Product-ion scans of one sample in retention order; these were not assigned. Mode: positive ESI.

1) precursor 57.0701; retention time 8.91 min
```text
53.002(999)
```

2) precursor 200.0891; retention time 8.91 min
```text
66.925(44),
74.097(97),
75.100(67),
100.075(50),
128.951(159),
135.946(62),
146.961(149),
158.961(118),
200.088(999)
```

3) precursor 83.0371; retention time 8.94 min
```text
55.055(508),
58.998(67),
59.999(44),
60.022(118),
60.958(39),
69.027(46),
71.029(999),
72.028(246),
77.008(82),
80.034(349),
81.033(57)
```

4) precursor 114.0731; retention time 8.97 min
```text
72.081(43),
72.937(999),
73.047(121),
86.071(24),
90.948(641),
91.057(549),
108.958(166)
```

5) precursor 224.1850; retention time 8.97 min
```text
52.969(173),
66.972(242),
78.906(226),
116.966(273),
139.982(383),
155.975(228),
156.997(635),
159.969(254),
199.044(999),
200.971(317),
201.059(357)
```

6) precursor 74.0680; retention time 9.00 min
```text
56.050(285),
56.058(999),
57.034(157),
59.521(208),
60.022(68),
65.973(50),
68.527(113),
71.029(133),
74.068(261)
```

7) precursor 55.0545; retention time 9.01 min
```text
51.023(12),
53.002(167),
53.039(406),
55.055(999)
```

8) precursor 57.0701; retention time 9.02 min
```text
53.003(999)
```

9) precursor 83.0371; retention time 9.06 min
```text
55.054(450),
58.998(39),
60.022(84),
60.958(50),
68.940(33),
71.029(999),
72.028(221),
77.008(56),
80.034(324),
81.033(71)
```

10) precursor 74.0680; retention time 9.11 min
```text
56.050(288),
56.058(999),
57.005(38),
57.034(121),
57.045(64),
59.521(254),
60.022(45),
68.526(101),
69.525(95),
71.029(80),
71.665(48),
74.068(235)
```

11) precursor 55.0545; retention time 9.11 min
```text
51.023(15),
53.003(217),
53.039(404),
55.054(999)
```

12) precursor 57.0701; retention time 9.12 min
```text
53.003(999)
```

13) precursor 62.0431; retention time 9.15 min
```text
56.542(33),
59.521(117),
62.043(999)
```

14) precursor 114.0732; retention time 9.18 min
```text
72.081(41),
72.937(999),
73.047(177),
86.071(30),
90.948(689),
91.057(658),
108.958(158)
```

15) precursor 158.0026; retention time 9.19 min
```text
53.039(33),
70.892(24),
87.938(24),
97.008(218),
106.992(317),
111.968(34),
112.112(71),
115.964(43),
116.962(36),
125.002(999),
129.979(37)
```

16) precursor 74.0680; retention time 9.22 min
```text
56.050(226),
56.058(999),
57.034(121),
57.045(42),
59.521(295),
60.022(125),
68.526(194),
71.029(167),
72.032(52),
74.068(295)
```

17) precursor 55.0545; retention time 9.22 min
```text
51.023(22),
53.002(216),
53.039(421),
55.054(999)
```

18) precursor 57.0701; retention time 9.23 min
```text
53.002(999)
```

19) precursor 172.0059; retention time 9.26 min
```text
71.929(32),
72.044(33),
73.048(19),
89.071(50),
89.940(83),
107.950(108),
125.961(164),
126.091(31),
129.995(36),
130.966(266),
148.977(881),
172.006(999)
```

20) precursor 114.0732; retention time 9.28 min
```text
55.055(56),
68.049(26),
69.070(23),
72.081(44),
72.937(999),
73.047(160),
86.071(26),
90.948(649),
91.057(634),
108.958(174)
```

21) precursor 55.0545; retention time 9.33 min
```text
51.023(21),
52.921(8),
53.003(195),
53.039(360),
55.054(999)
```

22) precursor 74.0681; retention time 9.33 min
```text
50.232(47),
56.050(217),
56.058(999),
57.034(114),
59.521(253),
60.520(87),
68.527(135),
71.029(136),
74.068(228)
```

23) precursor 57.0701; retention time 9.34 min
```text
53.002(999)
```

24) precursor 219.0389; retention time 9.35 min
```text
96.900(91),
119.162(119),
164.853(100),
182.024(326),
183.013(179),
184.021(356),
189.071(102),
191.979(145),
219.039(999)
```

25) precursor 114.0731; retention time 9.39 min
```text
55.054(24),
68.050(24),
72.081(44),
72.937(999),
73.047(181),
86.071(32),
90.948(662),
91.057(753),
108.958(164)
```

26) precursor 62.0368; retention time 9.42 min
```text
52.583(43),
59.521(120),
62.037(999)
```

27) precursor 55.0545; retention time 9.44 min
```text
51.023(22),
53.003(185),
53.039(343),
55.055(999)
```

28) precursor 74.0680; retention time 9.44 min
```text
56.036(51),
56.050(291),
56.058(999),
57.034(122),
57.045(82),
59.521(193),
60.520(85),
68.526(105),
69.027(78),
71.029(149),
74.068(188)
```

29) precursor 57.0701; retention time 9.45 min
```text
53.003(999)
```

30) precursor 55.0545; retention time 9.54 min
```text
53.003(195),
53.039(379),
55.055(999)
```

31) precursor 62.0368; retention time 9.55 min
```text
51.478(43),
53.209(42),
59.521(106),
60.153(57),
62.037(999)
```

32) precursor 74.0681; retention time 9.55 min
```text
54.042(44),
56.050(270),
56.058(999),
57.034(125),
59.521(210),
60.520(107),
68.526(160),
69.525(76),
71.029(138),
74.068(217)
```

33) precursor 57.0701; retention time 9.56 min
```text
53.003(999)
```

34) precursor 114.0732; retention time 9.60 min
```text
58.029(27),
68.050(25),
69.070(410),
71.029(27),
72.081(43),
72.937(999),
73.047(220),
79.021(21),
86.071(30),
86.096(47),
90.948(681),
91.057(848),
108.958(190)
```

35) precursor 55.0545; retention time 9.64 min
```text
51.023(15),
53.003(208),
53.039(407),
55.054(999)
```

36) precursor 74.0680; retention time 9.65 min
```text
56.050(345),
56.058(999),
57.034(96),
57.045(56),
59.521(271),
60.520(90),
67.928(52),
68.527(200),
69.525(111),
71.029(171),
74.068(276)
```

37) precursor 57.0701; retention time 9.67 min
```text
53.003(999)
```

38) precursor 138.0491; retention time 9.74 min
```text
54.021(25),
55.935(976),
70.958(51),
76.944(32),
82.073(44),
88.968(170),
90.948(43),
91.113(398),
95.085(49),
95.098(34),
96.089(58),
106.979(40),
110.060(45),
114.100(31),
114.971(72),
121.028(79),
128.951(999)
```

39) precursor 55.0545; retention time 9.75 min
```text
51.023(17),
53.003(201),
53.039(440),
55.055(999)
```

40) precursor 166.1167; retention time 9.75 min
```text
56.965(55),
83.976(52),
109.893(42),
115.964(143),
120.032(66),
120.081(999),
142.967(395),
148.040(67)
```

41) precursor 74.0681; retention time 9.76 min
```text
56.050(282),
56.058(999),
57.034(126),
57.052(50),
59.521(169),
60.022(71),
68.527(135),
71.029(157),
74.068(241)
```

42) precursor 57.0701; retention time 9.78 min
```text
53.002(999)
```

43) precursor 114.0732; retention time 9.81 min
```text
58.029(39),
68.049(24),
69.070(562),
71.029(44),
72.044(35),
72.081(44),
72.937(999),
73.047(267),
79.021(25),
80.034(26),
86.071(29),
90.948(588),
91.057(984),
93.037(20),
108.958(110)
```

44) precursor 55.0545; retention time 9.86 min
```text
51.023(9),
53.002(170),
53.014(22),
53.039(377),
55.054(999)
```

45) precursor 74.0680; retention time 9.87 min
```text
56.050(228),
56.058(999),
57.034(149),
57.045(60),
59.521(215),
60.520(111),
61.027(46),
68.526(181),
69.525(57),
69.647(59),
71.029(161),
72.028(65)
```

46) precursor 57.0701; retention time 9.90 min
```text
53.002(999)
```

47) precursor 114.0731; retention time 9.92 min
```text
69.070(27),
71.029(27),
72.081(49),
72.937(860),
73.047(241),
79.021(26),
80.034(30),
86.071(34),
90.948(551),
91.057(999),
108.958(155)
```

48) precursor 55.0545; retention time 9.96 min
```text
53.002(184),
53.039(380),
55.054(999)
```

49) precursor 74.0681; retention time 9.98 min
```text
56.050(244),
56.058(999),
57.034(117),
59.521(313),
60.520(103),
68.526(142),
69.027(61),
71.029(291),
74.068(284)
```

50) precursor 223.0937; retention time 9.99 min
```text
61.030(39),
86.097(51),
141.037(45),
179.972(328),
223.094(999)
```

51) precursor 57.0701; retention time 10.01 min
```text
53.003(999)
```

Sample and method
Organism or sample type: Homo sapiens
Preparation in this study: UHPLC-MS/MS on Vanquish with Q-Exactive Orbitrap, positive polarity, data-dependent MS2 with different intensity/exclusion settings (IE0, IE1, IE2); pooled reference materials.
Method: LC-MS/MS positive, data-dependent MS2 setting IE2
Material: serum
Project: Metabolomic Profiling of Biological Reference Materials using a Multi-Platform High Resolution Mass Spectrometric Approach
